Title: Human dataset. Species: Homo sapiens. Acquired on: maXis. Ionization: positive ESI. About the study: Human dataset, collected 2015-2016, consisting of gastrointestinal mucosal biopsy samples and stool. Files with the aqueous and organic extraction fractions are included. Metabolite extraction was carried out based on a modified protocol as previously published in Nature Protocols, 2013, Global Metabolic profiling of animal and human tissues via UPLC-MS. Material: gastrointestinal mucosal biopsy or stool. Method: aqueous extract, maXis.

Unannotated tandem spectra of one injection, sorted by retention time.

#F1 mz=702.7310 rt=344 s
# mz,Relative intensity
102.0654,19
124.0789,17
133.0832,100
138.0305,13
144.0740,44
146.0908,16
166.0859,42
177.1084,62
188.0988,31
221.1336,21

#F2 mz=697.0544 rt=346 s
# mz,Relative intensity
102.0622,52
124.0752,36
133.0791,100
134.0817,11
146.0858,17
155.0910,21
168.0980,10
175.0859,9
177.1027,50
221.1253,11

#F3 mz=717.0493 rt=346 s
# mz,Relative intensity
102.0623,26
124.0742,18
133.0791,100
144.0689,54
146.0867,20
155.0910,19
166.0811,30
177.1032,78
188.0929,22
221.1268,30

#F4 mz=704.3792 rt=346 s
# mz,Relative intensity
102.0623,62
124.0740,57
133.0793,100
144.0694,37
146.0877,34
155.0908,33
166.0820,23
168.0986,26
177.1026,78
221.1279,26

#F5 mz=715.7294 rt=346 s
# mz,Relative intensity
102.0622,30
124.0745,33
133.0792,100
144.0699,33
146.0869,15
155.0905,17
166.0815,23
177.1027,57
188.0925,15
221.1271,19

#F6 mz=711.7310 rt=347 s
# mz,Relative intensity
102.0632,56
124.0748,37
129.0953,13
131.0658,13
133.0797,100
144.0694,12
146.0864,34
155.0909,29
168.1000,12
177.1033,61

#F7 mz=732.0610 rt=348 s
# mz,Relative intensity
102.0627,25
124.0741,23
133.0791,100
138.0249,14
144.0699,37
146.0866,15
166.0818,34
177.1036,76
188.0952,18
221.1277,29

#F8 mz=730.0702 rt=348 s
# mz,Relative intensity
102.0617,29
124.0746,30
133.0797,100
144.0699,31
146.0864,18
155.0916,19
166.0815,13
177.1039,61
178.1068,8
221.1272,19

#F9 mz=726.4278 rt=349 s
# mz,Relative intensity
102.0659,30
124.0785,31
129.0995,9
133.0836,100
146.0914,25
155.0957,20
175.0934,9
177.1090,49
199.1203,9
221.1339,13

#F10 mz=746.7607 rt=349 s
# mz,Relative intensity
102.0656,23
124.0784,25
133.0835,100
144.0746,42
146.0915,20
155.0956,21
166.0872,38
177.1089,70
188.1005,21
221.1331,21

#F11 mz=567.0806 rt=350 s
# mz,Relative intensity
102.0656,49
124.0781,34
133.0834,100
138.0300,17
144.0735,8
146.0908,22
147.0353,9
155.0961,18
160.0421,12
177.1088,49

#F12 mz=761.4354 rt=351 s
# mz,Relative intensity
102.0662,29
124.0782,26
133.0836,100
144.0730,33
146.0913,25
155.0961,17
166.0867,25
177.1081,59
188.0992,20
221.1338,18

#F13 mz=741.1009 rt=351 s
# mz,Relative intensity
102.0646,40
124.0776,23
129.0995,32
133.0829,100
134.0861,12
136.0708,13
146.0917,19
155.0938,15
177.1079,34
185.1606,12

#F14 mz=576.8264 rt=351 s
# mz,Relative intensity
102.0657,47
124.0784,38
133.0836,100
138.0295,27
144.0742,21
146.0905,25
147.0348,14
155.0967,15
177.1087,61
221.1335,15

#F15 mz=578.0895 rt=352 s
# mz,Relative intensity
102.0659,56
124.0787,40
133.0839,100
138.0300,10
144.0743,7
146.0912,21
155.0961,17
160.0428,8
177.1088,45
221.1335,9

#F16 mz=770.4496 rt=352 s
# mz,Relative intensity
102.0654,37
124.0783,51
133.0835,100
146.0916,23
155.0962,21
168.1023,14
175.0924,10
177.1090,64
199.1187,12
221.1340,18

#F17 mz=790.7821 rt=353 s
# mz,Relative intensity
124.0783,25
133.0836,100
144.0743,65
166.0870,51
177.1086,90
188.1003,31
204.0687,20
210.1124,24
221.1341,31
232.1245,16

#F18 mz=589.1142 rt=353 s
# mz,Relative intensity
102.0688,46
124.0819,32
133.0878,100
138.0342,8
146.0951,19
155.1006,16
168.1087,5
175.0987,5
177.1142,42
221.1413,5

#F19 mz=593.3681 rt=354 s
# mz,Relative intensity
102.0687,44
124.0821,32
133.0875,100
138.0343,14
144.0784,19
146.0952,26
155.1006,14
166.0915,11
177.1142,55
221.1405,11

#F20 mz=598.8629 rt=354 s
# mz,Relative intensity
102.0687,46
124.0820,36
133.0877,100
138.0330,19
144.0783,14
146.0948,25
155.1007,17
160.0471,12
177.1138,55
221.1396,11

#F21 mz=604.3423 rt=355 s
# mz,Relative intensity
102.0631,49
124.0753,40
133.0801,100
138.0260,16
144.0697,23
146.0874,30
155.0924,16
166.0824,14
177.1039,63
221.1282,16

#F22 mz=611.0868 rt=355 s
# mz,Relative intensity
102.0632,43
124.0751,37
133.0802,100
134.0835,6
138.0263,10
146.0871,28
155.0921,16
160.0382,6
177.1043,53
221.1279,7

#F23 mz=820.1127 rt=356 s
# mz,Relative intensity
102.0635,22
124.0760,19
133.0804,100
144.0707,72
155.0905,20
166.0818,44
177.1039,86
188.0948,42
210.1056,19
221.1278,31

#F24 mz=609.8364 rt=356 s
# mz,Relative intensity
102.0632,44
124.0753,39
131.0638,6
133.0803,100
134.0832,5
146.0870,28
155.0920,15
168.0995,5
177.1042,45
221.1291,8

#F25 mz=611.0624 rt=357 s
# mz,Relative intensity
102.0577,48
111.0622,8
117.0793,9
124.0686,37
133.0726,100
134.0762,7
146.0797,23
155.0834,18
177.0951,38
221.1165,8

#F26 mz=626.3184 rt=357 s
# mz,Relative intensity
102.0578,39
124.0685,42
133.0732,100
138.0191,17
144.0624,22
146.0795,33
155.0839,18
160.0298,20
177.0948,61
182.0407,15

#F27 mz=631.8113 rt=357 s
# mz,Relative intensity
102.0577,41
124.0686,33
133.0732,100
138.0189,16
144.0627,15
146.0794,25
155.0841,20
160.0299,14
177.0946,64
221.1166,15

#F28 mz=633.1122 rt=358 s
# mz,Relative intensity
102.0642,48
124.0765,40
133.0816,100
138.0278,6
146.0887,24
155.0937,18
168.1007,7
177.1059,46
182.0516,6
221.1301,9

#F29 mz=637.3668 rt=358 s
# mz,Relative intensity
102.0641,41
124.0760,34
133.0814,100
138.0275,14
144.0718,18
146.0887,32
155.0935,15
160.0401,16
166.0834,14
177.1061,61

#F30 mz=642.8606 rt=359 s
# mz,Relative intensity
102.0641,45
124.0765,35
133.0816,100
138.0276,10
144.0716,9
146.0884,23
155.0934,17
168.1006,7
177.1060,50
221.1301,9
